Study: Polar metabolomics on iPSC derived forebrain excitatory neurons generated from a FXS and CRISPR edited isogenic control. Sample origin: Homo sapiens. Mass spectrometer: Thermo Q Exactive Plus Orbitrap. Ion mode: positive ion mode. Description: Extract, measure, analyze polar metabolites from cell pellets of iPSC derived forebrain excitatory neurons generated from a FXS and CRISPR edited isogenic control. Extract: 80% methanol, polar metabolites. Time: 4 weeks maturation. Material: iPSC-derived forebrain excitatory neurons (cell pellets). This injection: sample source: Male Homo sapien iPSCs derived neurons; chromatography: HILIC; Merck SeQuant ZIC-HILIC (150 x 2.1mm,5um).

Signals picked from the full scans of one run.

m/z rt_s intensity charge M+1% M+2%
212.164 220 3.9e4 - - -
240.123 220 3.8e4 - - -
148.076 220 3.2e4 - - -
238.180 222 4.9e4 - - -
169.986 222 4.6e4 - - -
296.051 222 4.5e4 - - -
178.115 223 1.3e5 - - -
188.164 223 8.8e4 - - -
343.306 223 5.0e4 - - -
197.128 223 4.1e4 - - -
251.054 223 4.1e4 - - -
93.045 226 4.1e5 - - -
87.056 226 1.8e5 - - -
120.056 226 1.4e5 - - -
178.116 226 1.1e5 - - -
162.103 226 7.2e4 - - -
206.093 226 7.1e4 - - -
283.165 226 5.6e4 - - -
210.149 226 3.7e4 - - -
134.060 227 3.8e5 - - -
272.185 227 4.3e4 - - -
169.142 227 4.2e4 - - -
215.158 227 3.4e4 - - -
245.149 227 3.4e4 - - -
122.037 229 4.7e4 - - -
250.144 229 3.6e4 - - -
124.076 230 1.7e5 - - -
182.048 230 7.6e4 - - -
271.074 230 6.8e4 - - -
207.017 230 6.5e4 - - -
118.090 230 6.4e4 - - -
196.077 230 5.7e4 - - -
550.628 230 4.6e4 - - -
102.055 230 4.0e4 - - -
312.253 230 3.7e4 - - -
244.154 232 9.3e4 - - -
171.078 232 4.7e4 - - -
185.092 232 4.0e4 - - -
133.101 232 3.5e4 - - -
284.331 232 3.2e4 - - -
470.143 233 2.7e5 - - -
146.060 233 4.3e4 - - -
237.164 233 4.2e4 - - -
193.002 233 3.1e4 - - -
312.155 233 3.0e4 - - -
112.040 235 5.0e4 - - -
185.201 235 3.5e4 - - -
292.227 235 3.0e4 - - -
113.071 236 3.5e5 - - -
87.092 236 1.3e5 - - -
104.104 236 1.1e5 - - -
305.136 236 6.8e4 - - -
191.029 236 4.7e4 - - -
252.025 236 4.4e4 - - -
141.077 236 4.2e4 - - -
280.121 236 3.7e4 - - -
162.091 236 3.4e4 - - -
101.071 238 2.2e5 - - -
149.096 238 5.5e4 - - -
388.342 238 4.9e4 - - -
186.076 238 4.3e4 - - -
164.107 238 4.2e4 - - -
163.086 238 4.2e4 - - -
238.199 238 3.4e4 - - -
165.102 239 5.3e4 - - -
133.079 239 4.3e4 - - -
196.097 239 3.9e4 - - -
85.029 240 1.4e5 - - -
214.107 240 7.5e4 - - -
111.075 240 4.5e4 - - -
123.092 242 7.3e4 - - -
215.076 242 3.5e4 - - -
209.102 243 7.8e4 - - -
100.040 243 6.0e4 - - -
212.104 243 5.6e4 - - -
229.154 243 4.7e4 - - -
217.119 243 4.2e4 - - -
104.037 243 4.2e4 - - -
226.107 243 3.5e4 - - -
85.029 245 1.6e5 - - -
233.152 245 9.1e4 - - -
118.082 245 7.7e4 - - -
96.064 245 4.0e4 - - -
212.164 245 3.7e4 - - -
118.123 246 1.5e5 - - -
118.091 246 8.3e4 - - -
343.306 246 5.1e4 - - -
151.061 246 4.7e4 - - -
198.124 246 3.4e4 - - -
251.200 246 3.3e4 - - -
151.116 248 1.3e5 - - -
173.081 248 8.5e4 - - -
166.975 248 5.6e4 - - -
234.917 248 4.6e4 - - -
296.051 248 4.2e4 - - -
199.108 248 3.8e4 - - -
111.092 249 4.5e5 - - -
118.091 249 7.5e4 - - -
103.095 249 7.5e4 - - -
182.118 249 5.6e4 - - -
